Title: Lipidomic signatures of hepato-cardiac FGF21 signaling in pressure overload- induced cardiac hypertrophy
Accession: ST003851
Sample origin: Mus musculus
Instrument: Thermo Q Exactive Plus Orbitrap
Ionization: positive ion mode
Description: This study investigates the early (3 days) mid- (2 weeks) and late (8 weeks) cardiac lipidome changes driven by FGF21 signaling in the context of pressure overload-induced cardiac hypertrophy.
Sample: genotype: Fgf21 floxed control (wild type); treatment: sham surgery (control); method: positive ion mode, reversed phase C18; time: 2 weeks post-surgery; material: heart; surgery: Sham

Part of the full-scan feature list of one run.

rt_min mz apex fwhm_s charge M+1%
10.41 778.6433 1.4e5 13 - -
10.42 799.5439 9.7e5 26 - -
10.42 169.1697 6.6e5 116 - -
10.42 1087.7381 2.7e5 9 1 68
10.42 824.5564 1.4e5 14 - -
10.42 685.5607 1.4e5 9 - -
10.42 540.5350 1.2e5 12 - -
10.42 957.6745 8.8e4 9 1 61
10.44 828.5512 3.6e5 12 - -
10.44 850.5710 1.1e5 25 - -
10.44 868.6530 7.8e4 19 - -
10.46 820.5231 1.5e5 24 - -
10.47 1109.7199 9.7e4 9 1 73
10.47 582.5934 8.1e4 22 - -
10.49 742.5735 2.8e5 21 1 43
10.49 829.5547 1.8e5 12 - -
10.49 584.5613 1.6e5 9 1 42
10.49 753.5489 1.3e5 6 1 44
10.50 833.5869 8.7e4 47 - -
10.54 846.5982 2.6e5 15 1 60
10.54 804.6599 1.5e5 25 1 46
10.58 624.5202 8.3e4 14 - -
10.59 686.5725 1.1e6 11 1 42
10.59 700.5881 6.1e5 10 1 46
10.59 742.6357 2.2e5 10 1 50
10.59 685.5508 1.8e5 9 1 48
10.59 728.6197 1.0e5 9 1 48
10.59 714.6040 1.0e5 10 1 43
10.61 663.4966 1.8e6 10 1 45
10.61 768.5889 5.3e5 23 1 45
10.61 679.4704 5.0e5 10 - -
10.61 313.2733 2.9e5 16 1 19
10.61 641.5145 1.4e5 10 1 49
10.61 390.2844 8.4e4 119 - -
10.62 171.1854 8.2e5 241 - -
10.62 856.5823 1.4e5 36 1 52
10.65 768.6352 1.9e5 13 1 48
10.67 676.5282 6.6e5 13 1 37
10.68 741.5554 3.5e5 10 1 39
10.68 211.1934 1.1e5 34 - -
10.68 473.2645 1.0e5 41 - -
10.70 850.6320 4.9e5 19 1 54
10.70 371.2803 1.5e5 10 2 51
10.70 688.5893 9.1e4 7 - -
10.71 665.5129 1.4e5 8 1 53
10.71 827.6636 7.7e4 14 - -
10.72 660.5574 4.3e5 9 1 48
10.72 225.2090 1.3e5 28 - -
10.77 754.5756 1.1e6 12 1 45
10.77 822.5390 1.3e5 12 1 53
10.79 800.5572 8.4e5 12 1 47
10.81 820.5857 2.9e5 23 1 50
10.81 705.4861 2.2e5 14 1 49
10.81 578.5510 2.0e5 10 1 39
10.81 865.6789 1.1e5 12 1 62
10.81 560.5402 1.0e5 11 - -
10.81 828.5905 7.7e4 11 - -
10.82 689.5122 6.5e5 13 1 48
10.82 406.2795 1.1e5 52 - -
10.82 420.2587 8.5e4 85 - -
10.84 316.2114 7.9e4 164 - -
10.86 684.5573 2.3e6 13 1 47
10.86 712.5878 6.2e5 12 1 46
10.86 726.6035 4.0e5 12 1 44
10.86 339.2889 1.4e5 16 - -
10.86 768.6513 1.2e5 12 1 54
10.88 711.5673 2.0e5 14 1 47
10.88 320.2062 1.1e5 76 - -
10.88 816.5337 8.3e4 6 - -
10.89 770.6058 1.5e6 23 - -
10.89 352.2324 9.2e4 55 - -
10.89 302.1957 8.8e4 227 - -
10.89 358.2583 8.0e4 114 - -
10.90 624.5200 3.7e5 10 1 42
10.90 804.5911 1.6e5 17 1 55
10.90 666.5671 1.6e5 8 1 42
10.90 184.1807 1.2e5 214 - -
10.90 747.6381 1.2e5 13 1 51
10.90 376.2688 8.6e4 81 - -
10.91 881.6740 2.0e5 12 1 55
10.91 212.2119 1.3e5 288 - -
10.91 895.6900 1.3e5 11 - -
10.91 832.5261 9.6e4 12 - -
10.93 816.5509 1.2e6 13 1 49
10.93 771.6094 6.7e5 23 - -
10.93 1496.1037 1.8e5 9 1 74
10.93 838.5332 1.6e5 13 1 53
10.93 420.2951 8.2e4 78 - -
10.94 724.5255 7.5e5 14 1 44
10.94 803.6636 1.1e5 13 - -
10.94 480.3082 8.3e4 18 - -
10.94 1404.0789 8.2e4 9 1 91
10.96 186.0579 7.2e5 116 - -
10.96 378.2481 1.0e5 54 - -
10.96 366.2480 1.0e5 112 - -
10.96 561.5242 9.3e4 14 - -
10.97 162.0759 2.2e5 238 - -
10.97 746.5086 1.1e5 14 1 43
10.97 392.2637 1.0e5 111 - -
10.97 1472.1038 1.0e5 9 1 99
10.97 330.3362 8.7e4 124 - -
10.99 789.6492 1.7e5 14 1 42
10.99 781.5948 1.5e5 10 - -
10.99 857.6744 8.3e4 11 - -
11.00 732.5545 3.4e5 16 1 51
11.00 460.3264 7.9e4 86 - -
11.00 748.5662 7.8e4 10 - -
11.02 502.3158 1.9e5 70 - -
11.02 175.1228 1.1e5 310 - -
11.03 801.6196 2.2e6 18 1 26
11.03 822.5970 1.4e5 16 1 58
11.03 858.6697 9.4e4 19 1 56
11.03 422.2744 7.7e4 61 - -
11.07 194.1174 4.7e5 232 - -
11.07 1454.0934 2.5e5 10 1 89
11.09 822.6369 1.3e6 20 1 53
11.09 652.5512 7.5e5 10 1 40
11.09 839.6624 3.8e5 12 1 62
11.10 774.5403 2.4e6 12 1 50
11.10 853.6786 3.2e5 12 1 54
11.10 796.5237 2.5e5 9 1 37
11.10 502.2925 2.0e5 13 1 33
11.10 484.2819 1.6e5 10 1 30
11.10 563.4643 8.8e4 8 - -
11.12 790.5148 1.4e5 12 1 49
11.12 835.5875 1.1e5 33 - -
11.12 558.5091 1.0e5 9 - -
11.12 478.3888 8.3e4 109 - -
11.13 860.6136 3.8e5 16 1 54
11.13 611.5397 2.4e5 11 1 40
11.13 809.4771 9.5e4 12 1 56
11.13 876.5870 7.9e4 17 - -
11.13 327.0077 7.7e4 207 - -
11.15 184.0731 7.3e5 6 - -
11.15 430.3887 9.3e4 103 - -
11.17 1480.1086 2.4e5 12 1 91
11.17 225.1312 2.0e5 209 - -
11.18 896.6847 4.3e5 15 1 65
11.18 723.1761 9.6e4 24 3 120
11.21 863.6161 4.5e5 12 1 28
11.21 1482.1159 1.1e5 13 - -
11.22 692.5837 8.6e4 9 - -
11.22 870.6680 8.4e4 22 - -
11.24 888.6465 4.7e5 12 1 60
11.24 650.5351 2.9e5 10 1 42
11.24 801.5592 2.6e5 25 - -
11.24 884.6133 1.8e5 22 - -
11.24 865.6783 1.2e5 14 1 56
11.25 782.5684 1.7e6 12 1 45
11.25 184.0732 1.3e6 14 1 7
11.25 797.5933 3.3e5 16 1 53
11.27 790.5738 3.4e5 19 1 52
11.27 817.6907 2.5e5 11 1 42
11.27 920.6841 2.3e5 13 1 66
11.27 1487.1873 1.8e5 11 1 126
11.27 195.1225 1.6e5 29 - -
11.27 751.5461 1.3e5 19 - -
11.27 741.6283 1.0e5 12 - -
11.27 815.6644 9.8e4 15 - -
11.28 486.4067 9.3e4 10 - -
11.28 879.6933 9.0e4 12 - -
11.33 918.6863 1.1e5 10 1 66
11.34 576.5713 1.8e5 16 - -
11.36 885.6163 9.5e4 21 - -
11.37 800.5558 5.6e5 25 - -
11.37 804.5896 1.1e5 23 1 54
11.39 798.6367 2.6e5 26 - -
11.39 195.1226 1.6e5 6 - -
11.41 830.6745 1.5e5 14 - -
11.41 732.5911 8.1e4 33 - -
11.41 802.5611 8.1e4 19 - -
11.42 704.5602 3.3e5 21 1 41
11.42 724.6094 1.4e5 18 1 42
11.43 820.6535 1.1e6 18 - -
11.43 799.6395 1.4e5 29 - -
11.43 172.1887 1.2e5 247 - -
11.43 549.4881 1.0e5 10 - -
11.43 605.4547 7.8e4 8 - -
11.46 584.5250 5.6e5 11 1 38
11.46 589.4803 3.8e5 8 1 40
11.46 806.6373 1.5e5 17 - -
11.46 655.4699 1.1e5 10 1 49
11.47 821.6570 5.0e5 18 1 29
11.47 195.1225 1.6e5 8 - -
11.47 852.5700 9.6e4 12 - -
11.47 692.5825 7.8e4 8 1 52
11.49 639.4961 4.8e5 8 1 40
11.49 869.5599 1.5e5 13 - -
11.49 678.5675 9.7e4 11 1 54
11.50 634.5410 1.3e6 10 1 41
11.50 313.2732 2.1e5 13 1 20
11.50 662.5722 1.8e5 11 1 39
11.50 676.5876 9.5e4 9 1 44
11.50 831.7028 8.3e4 9 1 62
11.52 794.6094 6.8e5 11 1 44
11.52 178.1589 1.7e5 215 - -
11.54 754.6206 5.2e5 10 1 47
11.55 834.5839 9.0e4 9 - -
11.57 865.6511 2.9e5 16 1 35
11.58 786.5851 1.5e5 9 1 79
11.59 838.6539 1.2e5 8 1 55
11.61 750.5417 5.6e5 12 1 40
11.61 768.5776 2.1e5 10 1 58
11.61 195.1225 1.6e5 6 - -
11.61 1490.1506 1.2e5 11 1 83
11.61 665.5118 9.8e4 12 1 49
11.63 849.6219 1.2e5 14 - -
11.64 834.6352 9.4e4 11 - -
11.66 833.6498 1.4e6 13 1 51
11.66 804.6249 1.1e5 15 - -
11.67 815.6605 1.2e5 11 1 61
11.67 829.6786 8.4e4 26 - -
11.69 754.5752 2.9e6 13 1 45
11.69 660.5561 1.2e6 14 1 43
11.69 760.5866 5.2e5 55 - -
11.69 1456.1076 1.2e5 11 1 85
11.70 850.6308 3.6e5 14 1 50
11.70 914.6627 1.1e5 13 - -
11.70 1222.9045 9.1e4 8 - -
11.70 214.2275 8.5e4 230 - -
11.72 184.0731 1.7e6 8 1 6
11.72 758.6064 2.2e5 18 - -
11.72 742.6118 1.5e5 16 1 50
11.72 587.5390 1.0e5 11 - -
11.72 849.6783 8.6e4 25 - -
11.72 809.6400 8.0e4 19 - -
11.73 858.5956 1.5e5 15 2 58
11.73 815.6798 1.2e5 10 - -
11.73 643.5297 9.5e4 11 - -
11.73 892.5410 7.9e4 30 - -
11.74 836.6120 1.8e5 6 - -
11.74 572.3993 1.6e5 13 3 100
11.74 813.6037 1.3e5 19 - -
11.74 723.5101 8.7e4 23 - -
11.75 786.6418 8.3e5 11 1 33
11.75 807.6325 6.0e5 19 1 52
11.75 827.5748 3.0e5 31 - -
11.75 826.6307 2.4e5 16 1 52
11.75 195.1224 2.1e5 10 - -
11.75 856.6404 2.1e5 15 1 66
11.75 311.2573 1.1e5 10 - -
11.75 1210.8795 1.1e5 10 - -
11.77 758.5696 5.8e5 18 1 56
11.77 1216.4289 1.3e5 4 - -
11.77 817.6759 8.2e4 10 - -
11.78 184.0730 1.8e6 5 - -
11.78 610.5400 7.8e5 10 1 41
11.78 339.2886 1.6e5 12 - -
11.78 858.0940 1.3e5 14 - -
11.78 794.5680 1.0e5 6 - -
11.78 789.3378 9.4e4 12 - -
11.78 1193.9128 9.4e4 11 - -
11.78 723.1748 8.9e4 11 - -
11.78 1205.9057 8.5e4 13 - -
11.78 197.2754 8.0e4 17 - -
11.78 745.5577 8.0e4 19 - -
11.80 780.5919 2.0e6 14 1 45
11.80 791.5759 4.1e5 13 - -
11.80 811.0967 2.6e5 19 1 26
11.80 197.2778 1.8e5 16 - -
11.80 799.6047 1.8e5 14 - -
11.80 793.6255 1.7e5 13 - -
11.80 1204.4002 1.6e5 15 1 120
11.80 808.0902 1.2e5 16 - -
11.80 905.6928 9.2e4 17 1 60
11.80 1212.3823 8.3e4 12 - -
11.81 550.6278 3.1e5 17 - -
11.81 817.0748 1.0e5 15 2 97
11.83 836.6114 1.9e5 4 - -
11.83 1211.8826 1.3e5 14 - -
11.83 1240.8611 1.1e5 20 2 79
11.83 575.5028 9.7e4 14 - -
11.83 872.5673 8.9e4 32 - -
11.83 828.5749 8.5e4 25 - -
11.83 890.5401 8.1e4 30 - -
11.84 790.5726 6.5e5 8 - -
11.84 734.6061 3.2e5 15 1 37
11.84 846.6509 2.5e5 15 1 59
11.84 767.5780 1.2e5 13 - -
11.84 807.5885 1.0e5 15 - -
11.86 826.5709 5.7e5 31 - -
11.86 832.6519 4.1e5 24 - -
11.86 1211.3816 1.8e5 12 - -
11.86 195.1224 1.7e5 6 - -
11.86 800.1049 1.6e5 14 - -
11.86 792.5763 1.5e5 9 - -
11.87 676.5510 9.1e5 10 1 45
11.87 1204.9044 2.4e5 13 - -
11.87 891.5376 1.6e5 28 - -
11.87 1240.3599 8.7e4 18 1 95
11.89 704.5820 2.2e5 10 1 39
11.89 718.5968 1.6e5 9 1 52
11.89 551.6314 1.4e5 15 - -
11.90 650.5351 3.3e5 10 1 39
11.90 564.6349 1.0e5 12 - -
11.92 846.6686 2.5e6 29 1 51
11.92 692.5823 7.7e4 8 - -
11.93 818.5649 4.0e5 14 1 38
11.93 921.7250 1.4e5 30 1 65
11.95 548.5400 2.2e6 10 1 38
11.95 686.5717 5.4e5 14 1 53
11.95 823.6401 1.4e5 28 - -
11.95 1376.1400 1.3e5 8 1 117
11.95 751.8437 1.3e5 15 - -
11.96 588.5323 4.6e5 11 1 45
11.96 195.1225 1.8e5 11 - -
11.96 752.5110 1.6e5 14 - -
11.96 846.5998 8.7e4 13 - -
11.97 770.5705 3.4e5 13 1 51
11.97 653.6555 3.4e5 10 1 50
11.97 667.6711 2.8e5 10 1 49
11.97 895.5761 2.2e5 29 - -
11.97 879.5884 9.0e4 39 - -
11.99 610.5879 2.2e5 9 1 37
11.99 625.6241 1.2e5 10 - -
11.99 564.1334 1.0e5 12 - -
11.99 1127.7603 8.6e4 15 - -
11.99 691.5277 8.5e4 12 - -
12.00 624.6036 2.5e5 9 1 39
12.00 752.1772 1.7e5 15 - -
12.00 564.3841 1.0e5 17 - -
12.00 947.5904 8.4e4 25 - -
12.02 820.5841 1.6e6 14 1 50
12.02 822.6358 2.7e5 27 - -
12.02 878.5859 1.5e5 41 - -
12.04 700.5511 1.3e5 8 1 48
12.04 896.5799 1.0e5 26 - -
12.06 842.5674 1.3e5 13 1 68
12.09 185.9833 1.3e5 234 - -
12.12 838.6319 1.5e6 18 1 55
12.12 1208.0035 2.4e5 8 1 82
12.12 695.6381 1.4e5 9 - -
12.12 680.6192 1.1e5 10 - -
12.12 868.5576 8.1e4 32 - -
12.13 631.4700 1.2e6 10 1 39
12.13 337.2731 7.7e5 10 1 22
12.13 638.5720 6.8e5 10 1 41
12.13 575.5038 6.8e5 9 1 42
12.13 652.5877 4.6e5 10 1 39
12.13 593.5142 2.2e5 9 1 42
12.14 313.2733 9.9e5 9 1 22
12.14 263.2366 1.3e5 10 - -
12.14 860.6136 1.3e5 16 - -
12.16 864.6478 5.6e5 23 - -
12.16 195.1225 1.6e5 5 - -
12.16 677.4665 1.3e5 13 - -
12.16 683.4835 8.7e4 10 - -
12.16 666.6030 8.2e4 10 - -
12.17 694.6348 2.7e5 10 - -
12.17 618.5046 1.2e5 8 - -
12.20 865.6511 3.4e5 23 1 32
12.21 178.1225 2.0e5 306 - -
12.23 804.5905 3.0e5 16 1 53
12.24 730.5756 1.7e6 15 1 43
12.24 720.5549 1.6e6 14 1 41
12.24 742.5365 2.0e5 14 1 48
12.24 352.2326 9.2e4 71 - -
12.27 872.6853 1.3e5 13 1 55
12.30 836.6142 6.1e5 24 1 48
12.36 756.6359 9.6e5 14 1 48
12.36 738.6248 2.2e5 15 - -
12.36 815.7081 8.9e4 11 - -
12.39 778.5762 1.3e6 16 1 47
12.39 778.6174 9.5e5 14 1 45
12.39 800.5570 1.8e5 15 1 53
12.39 798.6375 1.5e5 43 - -
12.41 739.6284 1.1e5 16 - -
12.41 792.5911 8.5e4 21 1 61
12.43 726.4896 7.9e4 9 - -
12.45 657.4860 9.8e5 12 1 41
12.45 664.5879 7.4e5 11 1 43
12.45 678.6036 5.4e5 12 1 42
12.45 601.5198 3.4e5 11 1 40
12.45 339.2891 3.3e5 12 1 23
12.45 337.2732 3.3e5 11 1 23
12.45 619.5303 3.1e5 10 1 45
12.45 332.2067 1.3e5 170 - -
12.45 1260.0349 1.3e5 9 1 87
12.45 706.6351 1.2e5 11 1 53
12.45 677.5830 8.5e4 10 - -
12.47 720.6507 2.9e5 12 1 46
12.47 1233.0717 1.1e5 8 1 87
12.47 663.5666 1.1e5 13 1 51
12.47 692.6195 8.7e4 12 1 51
12.48 574.5564 1.7e6 11 1 43
12.48 614.5489 9.0e5 11 1 40
12.48 650.6197 4.4e5 12 1 44
12.48 693.6874 2.9e5 11 1 49
12.48 774.6572 1.9e5 17 1 23
12.48 376.2326 1.2e5 85 - -
12.48 364.2324 1.2e5 86 - -
12.50 702.5678 1.7e6 11 1 44
12.50 169.1698 6.2e5 101 - -
12.50 679.6716 3.7e5 11 1 49
12.50 707.5228 3.5e5 10 1 38
12.50 728.5835 1.9e5 10 - -
12.50 742.5990 1.4e5 10 - -
12.50 460.2688 1.3e5 89 - -
12.50 651.6401 1.3e5 11 1 44
12.52 730.5988 8.9e5 10 1 49
